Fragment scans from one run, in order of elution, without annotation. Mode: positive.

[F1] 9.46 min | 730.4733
```
90.9747; 15
158.9620; 14
184.8842; 15
200.9515; 14
226.9489; 39
252.8700; 20
307.2564; 13
320.8601; 22
321.2379; 13
321.8611; 13
388.8462; 22
456.8363; 11
581.3510; 171
581.8511; 109
582.3535; 43
582.8612; 18
728.5019; 11
730.4724; 999
```

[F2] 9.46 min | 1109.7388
```
158.9615; 7
200.9505; 5
216.9210; 9
226.9484; 41
227.1984; 16
228.2034; 17
336.9201; 6
430.9055; 10
702.8532; 6
1109.7379; 999
```

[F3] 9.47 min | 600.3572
```
64.9786; 31
90.9740; 60
158.9623; 96
190.9178; 50
200.9493; 325
226.9487; 92
227.1975; 27
252.8642; 23
258.9033; 36
284.8130; 34
326.8984; 36
336.9192; 32
566.3626; 999
566.8654; 734
567.3713; 194
567.8690; 71
597.4234; 419
598.4309; 205
```

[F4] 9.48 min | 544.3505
```
227.1957; 8
544.3500; 999
```

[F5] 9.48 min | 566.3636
```
90.9754; 23
158.9616; 72
184.8875; 11
200.9463; 8
226.8759; 10
226.9481; 159
227.1976; 12
252.8665; 7
282.2744; 19
283.2760; 7
284.2976; 13
294.8619; 8
294.9390; 7
309.3245; 8
310.3040; 16
327.3282; 7
564.6044; 8
566.3626; 999
```

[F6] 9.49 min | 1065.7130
```
226.9476; 7
227.1993; 6
1065.7125; 999
```

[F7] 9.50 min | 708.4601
```
158.9608; 42
174.9520; 21
200.9501; 217
216.9198; 24
226.9491; 49
232.9052; 22
336.9236; 38
368.8785; 19
404.9090; 26
497.3360; 24
544.3540; 47
544.8481; 26
559.3373; 92
559.8409; 61
560.3550; 26
705.4542; 18
706.4334; 19
708.4619; 999
```

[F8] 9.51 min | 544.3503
```
64.9774; 5
80.9466; 7
90.9763; 14
158.9611; 9
184.8853; 22
200.9490; 23
216.9177; 12
226.8722; 12
227.1965; 7
252.8719; 10
294.8604; 14
320.8577; 7
544.3505; 999
```

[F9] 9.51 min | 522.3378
```
158.9607; 7
184.8857; 24
227.1966; 15
252.8726; 18
320.8578; 5
522.3369; 999
```

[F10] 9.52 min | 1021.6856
```
227.1983; 6
1021.6863; 999
```

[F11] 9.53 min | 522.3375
```
80.9461; 6
182.8944; 6
184.8866; 27
216.9186; 10
227.1996; 11
252.8750; 14
522.3373; 999
```

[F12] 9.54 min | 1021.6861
```
158.9638; 5
226.9490; 10
227.1978; 8
1021.6851; 999
```

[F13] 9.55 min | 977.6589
```
977.6605; 999
```

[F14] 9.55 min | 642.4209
```
90.9748; 36
158.9648; 38
164.9261; 38
174.9587; 30
200.9495; 206
216.9202; 42
226.9475; 128
252.8721; 51
283.2587; 65
312.2881; 37
453.3059; 54
497.3391; 46
500.3203; 71
586.4009; 38
639.6020; 50
640.1245; 33
640.4333; 695
642.4222; 999
```

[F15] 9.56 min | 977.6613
```
227.1974; 5
977.6613; 999
```

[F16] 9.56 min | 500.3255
```
90.9750; 393
158.9617; 756
184.8851; 248
185.8872; 38
226.9483; 388
252.8714; 166
320.8564; 36
497.3378; 29
500.3230; 999
```

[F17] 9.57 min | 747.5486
```
90.9746; 11
158.9635; 24
200.9496; 259
216.9191; 55
218.9143; 13
226.9477; 71
268.9370; 15
270.8634; 10
310.9198; 11
336.9213; 92
342.8596; 13
352.8969; 14
404.9057; 25
472.8201; 11
478.8307; 11
709.3724; 16
744.5114; 25
747.5492; 999
```

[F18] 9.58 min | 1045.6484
```
90.9765; 59
158.9603; 128
200.9479; 70
216.9165; 83
226.9476; 321
336.9267; 61
362.9207; 78
378.9092; 47
430.9107; 81
472.8854; 47
498.8912; 67
933.6373; 108
977.6569; 999
978.6675; 420
979.6630; 270
980.6893; 88
1041.7163; 54
1042.7302; 147
```

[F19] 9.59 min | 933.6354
```
933.6352; 999
```

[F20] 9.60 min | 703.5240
```
90.9751; 18
158.9616; 39
200.9488; 22
216.9180; 6
226.8724; 9
226.9474; 120
227.9517; 8
294.8587; 15
294.9354; 9
336.9232; 6
362.8467; 13
362.9200; 24
700.4946; 21
701.3802; 7
701.5016; 6
703.5235; 999
```

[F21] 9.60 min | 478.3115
```
90.9705; 392
158.9596; 711
184.8839; 424
216.9152; 356
475.3147; 308
478.3145; 999
```

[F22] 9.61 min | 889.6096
```
889.6094; 999
```

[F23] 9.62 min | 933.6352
```
158.9620; 7
200.9486; 6
226.9469; 20
524.8157; 6
933.6347; 999
```

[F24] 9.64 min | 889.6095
```
889.6095; 999
```

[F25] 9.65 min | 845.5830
```
845.5836; 999
```

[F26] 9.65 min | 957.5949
```
158.9606; 78
200.9492; 32
216.9188; 52
226.9483; 240
310.9237; 35
352.8892; 35
378.9113; 29
446.8983; 33
514.8901; 35
582.8704; 31
889.6106; 999
890.6136; 615
891.6138; 184
892.6264; 46
953.6768; 229
954.6729; 242
955.6897; 87
957.6064; 90
```

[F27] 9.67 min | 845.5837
```
845.5839; 999
845.9734; 6
```

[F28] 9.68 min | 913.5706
```
200.9494; 52
226.9462; 61
845.5830; 999
846.5861; 444
847.5893; 115
848.5847; 39
909.6552; 36
910.6542; 40
```

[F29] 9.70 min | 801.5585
```
801.5583; 999
```

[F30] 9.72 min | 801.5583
```
801.5586; 999
```

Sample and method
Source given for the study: Marine Sediment
Instrument: impact
Run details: method: C18 RP-UHPLC, positive mode, Bruker maXis Impact; extract: 50% methanol; material: marine reef sediment
Dataset: SEED Sediment Samples Dec 2018
Accession: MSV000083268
